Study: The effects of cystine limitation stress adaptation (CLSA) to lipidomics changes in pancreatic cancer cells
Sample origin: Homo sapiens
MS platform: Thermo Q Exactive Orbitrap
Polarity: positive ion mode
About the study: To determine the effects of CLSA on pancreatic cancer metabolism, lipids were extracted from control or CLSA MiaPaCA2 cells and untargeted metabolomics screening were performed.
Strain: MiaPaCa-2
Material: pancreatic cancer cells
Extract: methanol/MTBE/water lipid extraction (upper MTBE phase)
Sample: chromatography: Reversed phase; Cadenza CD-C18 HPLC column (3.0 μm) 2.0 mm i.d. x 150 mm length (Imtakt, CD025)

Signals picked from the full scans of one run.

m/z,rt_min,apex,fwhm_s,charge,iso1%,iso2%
420.2593,24.40,2.1e6,110,-,-,-
320.2068,24.40,1.7e6,110,-,-,-
332.2069,24.40,1.3e6,116,-,-,-
460.2908,24.40,1.1e6,77,-,-,-
322.2226,24.40,7.7e5,76,-,-,-
308.2068,24.40,7.3e5,95,-,-,-
434.2390,24.40,7.3e5,56,-,-,-
418.2438,24.40,6.8e5,32,-,-,-
215.1280,24.40,6.2e5,99,-,-,-
358.2225,24.40,5.8e5,86,-,-,-
392.3003,24.40,4.2e5,67,-,-,-
682.6351,24.46,4.5e6,13,1,44,-
696.6505,24.46,3.9e6,13,1,44,-
710.6659,24.46,3.4e6,16,1,52,-
814.6326,24.46,2.9e6,13,-,-,-
406.2801,24.46,2.7e6,211,-,-,-
608.5980,24.46,1.7e6,13,-,-,-
358.2589,24.46,1.2e6,96,-,-,-
436.2910,24.46,8.6e5,118,-,-,-
223.0966,24.46,5.0e5,26,-,-,-
391.2525,24.46,4.7e5,29,-,-,-
380.2796,24.46,4.4e5,48,-,-,-
438.2702,24.46,4.3e5,25,-,-,-
645.5430,24.51,2.0e6,13,1,38,-
346.2588,24.51,1.5e6,130,1,22,-
400.2696,24.51,1.1e6,109,-,-,-
812.6974,24.51,1.1e6,10,-,-,-
360.2745,24.51,7.4e5,122,-,-,-
316.2484,24.51,7.0e5,152,-,-,-
348.2747,24.51,5.2e5,16,-,-,-
376.1969,24.51,4.5e5,48,-,-,-
272.1857,24.51,4.1e5,55,-,-,-
550.3226,24.51,3.9e5,86,-,-,-
404.2645,24.57,2.5e6,169,-,-,-
492.3171,24.57,1.4e6,115,-,-,-
344.2432,24.57,1.3e6,127,1,21,-
476.3222,24.57,1.2e6,118,1,24,-
836.6530,24.57,1.1e6,13,-,-,-
422.2752,24.57,1.1e6,115,-,-,-
274.2013,24.57,7.6e5,118,-,-,-
480.3174,24.57,7.2e5,22,-,-,-
218.1388,24.57,4.8e5,55,-,-,-
244.2273,24.57,4.3e5,65,-,-,-
479.3052,24.57,3.8e5,29,-,-,-
352.1967,24.57,3.4e5,64,-,-,-
362.2538,24.62,2.5e6,130,-,-,-
448.2908,24.62,2.1e6,142,1,31,-
390.2487,24.62,1.9e6,113,-,-,-
388.2694,24.62,1.7e6,169,-,-,-
360.2381,24.62,1.7e6,169,-,-,-
808.6219,24.62,1.7e6,12,-,-,-
774.6372,24.62,1.3e6,19,1,49,-
171.1574,24.62,6.7e5,36,-,-,-
504.3537,24.62,6.6e5,25,-,-,-
534.3281,24.62,5.7e5,25,-,-,-
196.1698,24.62,5.6e5,63,-,-,-
578.3907,24.62,5.6e5,19,-,-,-
504.3173,24.62,5.5e5,41,-,-,-
488.3225,24.62,4.8e5,41,-,-,-
494.3332,24.62,4.3e5,33,-,-,-
300.2172,24.62,4.0e5,114,-,-,-
306.2276,24.62,4.0e5,65,-,-,-
235.2382,24.62,3.9e5,38,-,-,-
448.2547,24.62,3.8e5,57,-,-,-
506.2967,24.62,3.8e5,87,-,-,-
826.6688,24.62,3.7e5,12,-,-,-
396.2233,24.62,3.5e5,27,-,-,-
670.6348,24.67,5.8e6,12,1,45,-
822.6738,24.67,4.4e6,12,1,60,-
920.7105,24.67,3.9e6,16,1,58,23
619.5275,24.67,3.3e6,12,1,43,-
520.3486,24.67,1.1e6,120,1,37,-
946.7264,24.67,9.0e5,16,1,58,-
635.5017,24.67,8.4e5,12,-,-,-
848.6895,24.67,6.9e5,24,1,48,-
655.5991,24.67,6.1e5,12,-,-,-
492.2808,24.67,5.2e5,24,-,-,-
534.3643,24.67,4.9e5,55,-,-,-
155.1067,24.67,4.0e5,19,-,-,-
444.3324,24.67,3.7e5,22,-,-,-
186.1127,24.67,3.4e5,71,-,-,-
960.7350,24.71,5.0e6,16,1,62,22
824.6991,24.71,4.7e6,12,1,53,-
789.6847,24.71,3.1e6,16,1,49,-
536.3435,24.71,1.1e6,98,-,-,-
302.2328,24.71,8.2e5,64,-,-,-
787.6397,24.71,7.0e5,23,-,-,-
490.3017,24.71,6.3e5,61,-,-,-
447.3151,24.71,5.5e5,64,-,-,-
350.2176,24.71,4.8e5,23,-,-,-
594.3853,24.71,3.8e5,41,-,-,-
421.2993,24.71,3.6e5,45,-,-,-
331.0023,24.71,3.5e5,44,-,-,-
156.1577,24.71,3.5e5,67,-,-,-
758.6060,24.77,2.0e6,17,1,55,-
328.2483,24.77,5.6e5,25,-,-,-
386.2904,24.77,4.9e5,31,-,-,-
320.2434,24.77,4.1e5,33,-,-,-
152.1071,24.77,3.2e5,57,-,-,-
788.6160,24.82,1.1e6,12,1,50,-
356.2433,24.82,8.0e5,108,-,-,-
463.3099,24.82,7.7e5,113,-,-,-
184.2062,24.82,6.0e5,72,-,-,-
734.7028,24.82,5.0e5,22,-,-,-
478.3380,24.82,4.7e5,35,-,-,-
170.1904,24.82,4.5e5,95,-,-,-
272.2221,24.82,3.8e5,124,-,-,-
241.2275,24.82,3.6e5,61,-,-,-
170.0663,24.82,3.3e5,64,-,-,-
828.6825,24.88,2.2e6,27,-,-,-
676.6241,24.88,2.0e6,12,1,48,-
234.1337,24.88,1.2e6,293,-,-,-
650.6088,24.88,1.1e6,15,-,-,-
810.6365,24.88,9.6e5,17,-,-,-
880.7153,24.88,7.5e5,19,1,64,-
450.3066,24.88,7.4e5,70,-,-,-
404.3011,24.88,7.1e5,58,-,-,-
433.2996,24.88,5.3e5,58,-,-,-
562.3588,24.88,5.3e5,15,-,-,-
670.6110,24.92,4.7e6,13,1,45,12
1296.2515,24.92,3.2e6,8,-,-,-
830.7093,24.92,3.0e6,8,1,45,24
1319.2356,24.92,1.8e6,8,-,-,-
706.6824,24.92,1.4e6,16,-,-,-
1298.2582,24.92,1.2e6,11,-,-,-
1318.2320,24.92,1.2e6,13,-,-,-
474.3067,24.92,1.0e6,41,-,-,-
386.2539,24.92,1.0e6,93,-,-,-
693.6874,24.92,9.6e5,8,-,-,-
330.2640,24.92,7.0e5,67,-,-,-
458.3117,24.92,6.7e5,68,-,-,-
576.3745,24.92,5.0e5,35,-,-,-
390.2851,24.97,2.0e6,120,-,-,-
392.2645,24.97,1.7e6,130,-,-,-
464.3226,24.97,1.2e6,86,1,42,-
612.5931,24.97,8.5e5,23,-,-,-
327.0082,24.97,7.9e5,79,-,-,-
407.2837,24.97,7.6e5,64,-,-,-
344.2070,24.97,6.4e5,22,-,-,-
446.2754,24.97,6.1e5,67,-,-,-
414.2853,24.97,5.7e5,48,-,-,-
255.1591,24.97,5.0e5,16,-,-,-
760.6213,25.01,5.5e6,23,1,50,15
462.3063,25.01,3.1e6,219,-,-,-
674.6448,25.01,2.6e6,16,1,44,-
446.3115,25.01,2.1e6,116,-,-,-
402.2852,25.01,2.0e6,171,-,-,-
376.2695,25.01,1.5e6,118,-,-,-
894.6945,25.01,1.3e6,14,-,-,-
420.2961,25.01,1.2e6,116,-,-,-
374.2903,25.01,8.3e5,86,-,-,-
430.2803,25.01,5.7e5,55,-,-,-
187.0966,25.01,4.8e5,63,-,-,-
761.7500,25.01,4.5e5,11,-,-,-
158.1541,25.01,3.6e5,33,-,-,-
152.0707,25.01,3.5e5,97,-,-,-
896.7104,25.04,3.0e6,32,1,70,20
775.7652,25.04,1.1e6,14,1,47,-
1195.8619,25.04,1.1e6,12,-,-,-
232.1544,25.04,9.3e5,42,-,-,-
388.2331,25.04,5.2e5,42,-,-,-
782.6036,25.04,4.8e5,13,-,-,-
434.3118,25.04,4.7e5,33,-,-,-
361.2418,25.04,4.2e5,26,-,-,-
141.0910,25.04,4.1e5,50,-,-,-
537.3470,25.04,4.0e5,30,-,-,-
324.2019,25.04,3.6e5,45,-,-,-
732.5553,25.04,3.2e5,23,-,-,-
899.8027,25.09,9.6e5,12,-,-,-
820.6635,25.09,7.8e5,12,-,-,-
444.2959,25.09,7.0e5,77,-,-,-
342.2276,25.09,6.3e5,57,-,-,-
502.3380,25.09,5.5e5,131,-,-,-
900.7294,25.09,4.9e5,12,-,-,-
352.1966,25.09,4.8e5,17,-,-,-
493.3207,25.09,4.7e5,68,-,-,-
520.3125,25.09,4.1e5,61,-,-,-
984.8219,25.09,4.1e5,12,-,-,-
193.1436,25.09,3.3e5,57,-,-,-
654.6035,25.15,8.5e5,19,-,-,-
336.2381,25.15,7.5e5,73,-,-,-
314.2327,25.15,5.0e5,31,-,-,-
367.3360,25.15,4.9e5,24,-,-,-
366.2489,25.15,4.5e5,70,-,-,-
377.2726,25.15,4.0e5,18,-,-,-
393.2679,25.15,4.0e5,38,-,-,-
462.2704,25.15,3.9e5,42,-,-,-
610.3800,25.15,3.6e5,35,-,-,-
196.2062,25.15,3.6e5,21,-,-,-
466.3016,25.15,3.4e5,29,-,-,-
1158.7856,25.20,2.1e6,13,-,-,-
628.5876,25.20,2.0e6,19,-,-,-
676.6240,25.20,1.9e6,10,-,-,-
816.6824,25.20,1.4e6,19,1,70,-
464.3736,25.20,1.1e6,36,-,-,-
854.7001,25.20,1.0e6,13,-,-,-
760.7180,25.20,9.8e5,10,-,-,-
383.3309,25.20,9.7e5,19,-,-,-
712.6817,25.20,9.5e5,10,-,-,-
906.7311,25.20,9.4e5,26,-,-,-
850.6300,25.20,9.0e5,12,-,-,-
226.2278,25.20,6.3e5,13,-,-,-
420.3323,25.20,5.7e5,98,-,-,-
260.1858,25.20,4.6e5,29,-,-,-
408.2594,25.20,4.2e5,35,-,-,-
388.3060,25.20,4.0e5,42,-,-,-
592.3695,25.20,3.5e5,57,-,-,-
735.7334,25.26,1.9e6,12,-,-,-
171.1016,25.26,5.2e5,64,-,-,-
378.3003,25.26,5.1e5,47,-,-,-
548.3434,25.26,5.1e5,45,-,-,-
258.2065,25.26,4.5e5,40,-,-,-
328.2120,25.26,4.3e5,86,-,-,-
338.3418,25.26,4.3e5,48,-,-,-
930.7729,25.26,4.2e5,13,-,-,-
272.2584,25.26,3.7e5,40,-,-,-
332.1705,25.26,3.2e5,51,-,-,-
749.7494,25.31,4.6e6,16,1,55,-
681.6881,25.31,4.2e6,12,1,43,-
418.2800,25.31,4.0e6,219,1,23,-
934.8065,25.31,3.5e6,12,1,69,-
850.7127,25.31,3.4e6,12,1,65,13
709.7180,25.31,3.4e6,12,1,49,-
854.6624,25.31,3.0e6,16,1,63,-
695.7023,25.31,2.9e6,12,1,62,-
644.5950,25.31,2.1e6,12,1,46,-
878.6631,25.31,1.9e6,12,1,62,-
604.6025,25.31,1.8e6,12,-,-,-
892.7598,25.31,1.5e6,16,1,70,-
920.7903,25.31,1.5e6,12,1,64,29
906.7749,25.31,1.4e6,33,1,48,-
670.6110,25.31,9.7e5,9,-,-,-
416.3008,25.31,9.6e5,60,-,-,-
680.6662,25.31,8.1e5,12,-,-,-
490.3382,25.31,7.4e5,74,-,-,-
448.3270,25.31,6.3e5,22,-,-,-
342.2641,25.31,4.4e5,51,-,-,-
380.2645,25.31,4.2e5,29,-,-,-
852.6475,25.35,4.3e6,12,1,66,-
818.6625,25.35,1.3e6,19,1,65,-
734.6061,25.35,9.1e5,16,1,47,-
364.2696,25.35,8.5e5,67,-,-,-
159.1938,25.35,8.1e5,52,-,-,-
506.3332,25.35,8.0e5,108,-,-,-
922.7261,25.35,6.4e5,19,-,-,-
465.3771,25.35,5.1e5,37,-,-,-
550.3590,25.35,4.8e5,47,-,-,-
389.2730,25.35,4.2e5,12,-,-,-
422.3120,25.35,3.7e5,27,-,-,-
212.2122,25.35,3.5e5,51,-,-,-
866.7445,25.41,2.8e6,12,1,62,-
880.7595,25.41,2.7e6,12,1,48,-
894.7746,25.41,2.3e6,16,1,64,-
185.1731,25.41,4.9e5,50,-,-,-
532.3486,25.41,4.3e5,79,-,-,-
318.2641,25.41,3.8e5,38,-,-,-
782.7024,25.47,2.9e6,13,-,-,-
798.6818,25.47,2.5e6,15,-,-,-
876.7288,25.47,2.0e6,10,-,-,-
650.6453,25.47,1.9e6,15,-,-,-
960.8230,25.47,1.6e6,10,-,-,-
768.6856,25.47,1.4e6,10,-,-,-
142.1591,25.47,5.0e5,94,-,-,-
388.3423,25.47,3.8e5,48,-,-,-
698.6085,25.52,2.0e6,12,1,63,-
181.1224,25.52,4.1e5,53,-,-,-
884.7104,25.57,1.9e6,14,1,74,-
790.6696,25.57,1.0e6,14,-,-,-
329.0053,25.57,8.1e5,117,-,-,-
188.1282,25.57,6.7e5,91,-,-,-
839.7530,25.57,5.4e5,14,-,-,-
906.7314,25.61,1.4e6,18,-,-,-
203.9235,25.61,9.2e5,11,-,-,-
814.9591,25.61,5.8e5,11,-,-,-
728.6553,25.66,4.6e6,11,1,55,-
644.5614,25.66,2.7e6,11,-,-,-
858.6938,25.66,2.2e6,14,1,47,-
714.6396,25.66,2.2e6,11,-,-,-
700.6243,25.66,1.6e6,11,-,-,-
369.3518,25.66,1.0e6,18,-,-,-
251.1853,25.66,8.2e5,46,-,-,-
192.1749,25.66,5.2e5,21,-,-,-
828.6474,25.71,2.5e6,12,1,67,-
694.6351,25.71,2.2e6,21,1,50,-
279.1590,25.71,1.4e6,342,-,-,-
365.3203,25.71,6.9e5,15,-,-,-
913.8182,25.76,5.9e6,12,-,-,-
856.7149,25.76,5.0e6,15,1,53,-
834.6791,25.76,4.9e6,10,1,54,-
874.6528,25.76,4.6e6,15,1,44,-
794.6852,25.76,3.3e6,12,-,-,-
626.6082,25.76,3.1e6,16,1,54,-
710.7016,25.76,1.7e6,12,-,-,-
885.7871,25.76,1.6e6,12,-,-,-
204.1232,25.76,1.4e6,267,-,-,-
304.2483,25.76,7.8e5,48,-,-,-
720.6500,25.76,4.9e5,19,-,-,-
271.2268,25.76,4.4e5,40,-,-,-
851.5374,25.81,4.9e6,12,-,-,-
624.6294,25.81,2.4e6,19,-,-,-
668.6540,25.81,1.5e6,12,-,-,-
652.6243,25.81,1.1e6,12,-,-,-
246.1701,25.81,8.1e5,148,-,-,-
367.3359,25.87,3.4e6,15,-,-,-
634.6499,25.87,3.0e6,12,1,56,15
668.6193,25.87,2.2e6,15,1,57,-
213.2325,25.87,1.7e6,49,-,-,-
842.6636,25.87,1.6e6,15,-,-,-
665.5867,25.87,1.6e6,12,-,-,-
332.2067,25.87,1.3e6,43,-,-,-
478.3016,25.87,1.2e6,51,-,-,-
436.2544,25.87,1.2e6,25,-,-,-
828.6844,25.87,1.1e6,21,-,-,-
408.2230,25.87,8.4e5,31,-,-,-
418.2435,25.87,8.4e5,32,-,-,-
476.2855,25.87,8.0e5,32,-,-,-
199.1807,25.87,6.3e5,43,-,-,-
319.1948,25.87,3.5e5,15,-,-,-
341.3034,25.91,5.1e6,12,-,-,-
647.5587,25.91,4.7e6,12,-,-,-
766.7075,25.91,2.8e6,15,1,50,-
363.2528,25.91,2.3e6,385,-,-,-
683.6298,25.91,2.1e6,12,-,-,-
320.2068,25.91,1.3e6,46,-,-,-
880.7144,25.91,1.3e6,19,-,-,-
881.7185,25.91,1.3e6,9,1,86,-
752.6896,25.91,1.2e6,19,-,-,-
452.2490,25.91,1.1e6,19,-,-,-
663.5319,25.91,8.1e5,19,-,-,-
406.2437,25.91,7.1e5,31,-,-,-
948.8196,25.91,6.4e5,15,-,-,-
141.0910,25.91,3.4e5,30,-,-,-
737.7493,25.96,3.7e6,15,-,-,-
740.6921,25.96,2.8e6,12,1,47,-
670.6706,25.96,2.3e6,12,-,-,-
227.2482,25.96,1.1e6,51,-,-,-
838.7124,25.96,1.1e6,12,-,-,-
402.2490,25.96,6.4e5,22,-,-,-
452.2858,25.96,6.1e5,43,-,-,-
330.1911,25.96,5.6e5,29,-,-,-
146.1540,25.96,3.4e5,40,-,-,-
988.7664,26.02,3.4e6,19,1,52,-
922.8050,26.02,1.5e6,13,-,-,-
948.7406,26.02,8.3e5,10,-,-,-
802.6682,26.02,7.5e5,10,-,-,-
153.0911,26.02,4.8e5,29,-,-,-
241.2639,26.02,4.5e5,49,-,-,-
735.7700,26.07,3.2e6,17,1,62,-
721.7544,26.07,1.5e6,22,-,-,-
814.6674,26.07,1.2e6,13,-,-,-
838.7493,26.07,1.2e6,13,-,-,-
536.3432,26.07,1.0e6,28,-,-,-
693.7236,26.07,1.0e6,25,-,-,-
372.2747,26.07,8.1e5,31,-,-,-
419.2837,26.07,7.9e5,34,-,-,-
522.3278,26.07,7.7e5,34,-,-,-
336.2380,26.07,6.1e5,34,-,-,-
480.3171,26.07,5.5e5,25,-,-,-
920.8274,26.07,5.3e5,19,1,75,-
403.2887,26.07,4.9e5,28,-,-,-
433.2992,26.07,4.0e5,35,-,-,-
379.2524,26.07,3.9e5,34,-,-,-
462.2699,26.07,3.3e5,40,-,-,-
520.3127,26.07,3.3e5,21,-,-,-
477.3253,26.07,3.2e5,16,-,-,-
817.7154,26.13,4.3e6,13,-,-,-
816.6477,26.13,2.9e6,13,-,-,-
332.2431,26.13,1.4e6,49,-,-,-
948.8594,26.13,1.3e6,20,1,53,-
330.2275,26.13,1.0e6,46,-,-,-
199.1887,26.13,6.9e5,91,-,-,-
786.6366,26.13,6.6e5,13,-,-,-
230.1752,26.13,5.8e5,56,-,-,-
896.8268,26.13,5.3e5,16,-,-,-
946.8429,26.13,4.1e5,25,-,-,-
264.1442,26.13,3.5e5,34,-,-,-
334.2589,26.13,3.5e5,18,-,-,-
349.2414,26.13,3.4e5,28,-,-,-
391.2526,26.13,3.3e5,37,-,-,-
594.3856,26.13,3.3e5,16,-,-,-
199.2169,26.18,7.9e5,22,-,-,-
374.2901,26.18,6.8e5,43,-,-,-
518.3330,26.18,6.6e5,36,-,-,-
342.2276,26.18,4.7e5,43,-,-,-
786.6005,26.18,4.6e5,21,-,-,-
276.2170,26.18,3.5e5,55,-,-,-
788.6526,26.23,2.2e6,15,1,61,-
922.7255,26.23,2.0e6,12,-,-,-
764.7681,26.23,1.7e6,9,-,-,-
698.6410,26.23,1.7e6,12,1,51,-
924.7402,26.23,1.4e6,16,1,52,-
800.6883,26.23,1.4e6,21,-,-,-
356.2430,26.23,7.6e5,31,-,-,-
272.2220,26.23,5.1e5,13,-,-,-
658.6121,26.23,5.0e5,20,-,-,-
370.2589,26.23,5.0e5,21,-,-,-
906.8118,26.23,4.8e5,34,1,49,-
375.2574,26.23,4.1e5,47,-,-,-
894.6921,26.23,4.0e5,9,-,-,-
384.3341,26.29,6.3e5,9,-,-,-
